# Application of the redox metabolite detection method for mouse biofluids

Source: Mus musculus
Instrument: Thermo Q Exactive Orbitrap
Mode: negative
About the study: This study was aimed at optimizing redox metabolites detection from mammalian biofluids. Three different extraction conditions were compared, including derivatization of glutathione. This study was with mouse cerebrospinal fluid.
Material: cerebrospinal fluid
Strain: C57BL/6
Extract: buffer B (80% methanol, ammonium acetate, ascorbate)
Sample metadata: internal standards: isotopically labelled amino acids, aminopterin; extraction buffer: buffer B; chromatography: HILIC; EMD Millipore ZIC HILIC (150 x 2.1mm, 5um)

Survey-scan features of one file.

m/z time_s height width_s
74.994 972 5.7e4 128
134.047 972 3.2e4 18
400.869 973 2.2e4 5
112.041 973 2.1e4 12
276.932 973 2.0e4 5
227.072 975 2.4e4 4
125.025 975 2.1e4 35
259.985 975 2.0e4 5
332.063 975 1.9e4 12
220.937 976 3.0e4 29
392.864 976 2.9e4 15
133.066 976 2.1e4 88
199.134 976 2.0e4 9
93.019 978 2.8e4 8
96.009 978 2.3e4 8
105.019 979 1.4e5 50
125.061 979 2.5e4 38
197.958 979 2.1e4 15
86.025 979 1.9e4 48
185.119 981 2.8e4 167
131.072 981 2.1e4 18
238.949 981 2.0e4 6
187.061 984 2.0e4 72
96.978 985 6.3e4 15
134.047 987 3.3e4 20
93.019 987 3.1e4 14
298.047 987 2.7e4 3
178.096 987 2.4e4 23
362.855 987 2.3e4 6
183.103 987 2.2e4 20
96.009 987 2.1e4 48
94.030 987 1.8e4 12
169.087 988 3.3e4 18
96.985 988 2.6e4 15
426.938 990 2.3e4 7
199.098 990 2.3e4 53
146.966 990 1.9e4 26
223.134 991 2.3e4 11
112.999 996 2.1e4 14
135.945 996 1.9e4 27
396.961 997 1.2e5 5
306.986 997 1.2e5 5
257.982 997 7.0e4 5
416.948 997 6.1e4 5
239.140 997 3.7e4 6
105.936 997 3.0e4 24
394.852 997 2.3e4 7
396.972 997 2.1e4 4
343.968 997 2.1e4 5
170.997 997 1.9e4 8
158.976 999 2.5e4 20
93.019 1000 3.1e4 11
276.932 1000 2.1e4 4
114.020 1002 2.5e4 54
159.067 1002 2.4e4 27
315.886 1002 2.1e4 3
138.942 1002 1.9e4 20
123.009 1002 1.9e4 32
95.980 1003 1.0e5 21
344.854 1003 2.3e4 5
112.041 1003 2.0e4 35
96.985 1005 2.5e4 17
234.945 1005 2.1e4 9
162.960 1006 1.2e5 44
220.937 1006 3.5e4 14
169.088 1008 3.4e4 47
166.958 1008 2.3e4 68
354.880 1009 5.9e4 45
93.019 1009 2.8e4 6
123.057 1009 2.3e4 155
159.103 1009 2.3e4 39
166.023 1009 2.1e4 21
113.036 1009 1.9e4 42
196.936 1011 2.1e4 71
125.025 1011 1.9e4 8
129.020 1012 1.5e5 161
103.040 1014 2.6e4 84
234.158 1015 2.5e4 7
238.889 1018 2.0e4 9
96.960 1018 1.9e4 11
96.978 1020 6.6e4 17
93.019 1020 3.3e4 9
224.084 1020 2.6e4 15
125.025 1020 2.2e4 39
167.038 1020 2.1e4 18
187.062 1020 2.1e4 18
136.034 1020 2.0e4 27
168.961 1021 3.0e4 59
145.124 1021 2.8e4 48
296.884 1021 2.4e4 5
157.051 1021 2.3e4 27
120.972 1023 8.9e4 106
111.045 1023 2.5e4 9
158.976 1023 2.4e4 45
96.978 1025 6.6e4 15
138.942 1025 2.5e4 56
252.945 1025 2.4e4 5
199.135 1026 2.0e4 9
151.077 1026 2.0e4 29
93.035 1029 1.2e5 71
96.985 1029 2.0e4 21
153.092 1029 1.9e4 36
257.982 1031 1.2e5 3
166.055 1031 9.3e4 63
416.948 1031 8.7e4 3
364.992 1031 5.8e4 3
152.989 1031 4.3e4 6
220.147 1031 3.7e4 5
93.019 1031 3.0e4 15
426.939 1031 2.9e4 3
343.968 1031 2.2e4 6
165.997 1031 2.2e4 39
310.903 1031 2.1e4 9
234.158 1031 2.0e4 8
234.933 1032 2.6e4 11
194.940 1032 2.5e4 29
292.892 1032 2.2e4 14
112.999 1032 2.0e4 36
154.948 1035 1.5e5 109
134.048 1035 3.6e4 47
207.139 1035 2.1e4 20
233.924 1037 2.0e4 26
170.010 1037 1.9e4 15
95.980 1038 9.6e4 81
414.846 1038 2.1e4 14
224.083 1040 2.7e4 6
143.035 1040 2.6e4 23
313.931 1040 2.5e4 20
93.019 1040 2.4e4 8
173.009 1041 2.3e4 33
126.020 1041 2.3e4 155
257.982 1046 6.1e4 5
93.018 1046 2.3e4 12
199.098 1046 2.0e4 66
266.151 1046 1.9e4 4
155.947 1046 1.9e4 14
163.077 1046 1.9e4 23
406.903 1047 9.9e4 164
227.072 1047 2.3e4 6
166.015 1047 2.0e4 53
133.066 1047 1.9e4 21
212.075 1052 1.9e4 8
125.097 1052 1.9e4 26
296.883 1053 2.2e4 4
131.072 1053 2.0e4 45
96.978 1055 6.9e4 17
329.925 1055 3.2e4 56
134.047 1055 2.8e4 12
97.030 1055 2.1e4 27
162.960 1056 1.1e5 23
127.040 1056 2.3e4 18
93.019 1059 3.2e4 17
156.909 1061 7.8e4 41
105.056 1061 2.0e4 32
159.103 1061 2.0e4 15
299.045 1061 1.9e4 7
306.986 1062 9.0e4 5
257.982 1062 6.1e4 13
160.910 1062 3.5e4 27
232.937 1062 3.0e4 9
426.938 1062 2.4e4 5
238.889 1062 2.1e4 12
234.933 1062 2.1e4 5
364.992 1062 2.1e4 5
113.036 1062 1.9e4 15
158.909 1064 3.8e4 29
166.066 1065 2.0e4 20
133.066 1065 1.9e4 11
112.040 1065 1.9e4 30
147.030 1067 1.5e5 62
162.960 1067 1.1e5 14
314.886 1067 9.9e4 196
169.087 1067 4.0e4 94
312.173 1067 2.4e4 9
157.910 1067 2.1e4 18
80.965 1068 1.2e5 71
332.897 1068 3.9e4 33
161.046 1068 2.9e4 39
113.036 1068 2.1e4 23
144.030 1068 1.9e4 15
330.922 1069 2.2e4 8
93.019 1070 2.2e4 8
296.884 1070 2.0e4 6
283.961 1071 2.2e4 6
200.958 1071 2.2e4 38
288.895 1071 2.0e4 40
336.869 1073 3.6e4 112
410.837 1073 2.2e4 21
134.973 1074 2.0e4 39
165.997 1076 2.5e4 21
105.936 1077 2.9e4 41
298.047 1077 2.3e4 10
220.148 1082 3.8e4 6
236.106 1082 1.9e4 8
117.056 1083 2.6e4 15
194.083 1083 2.4e4 48
96.009 1083 1.9e4 38
257.982 1085 3.8e4 7
126.020 1085 2.1e4 50
207.140 1085 1.9e4 20
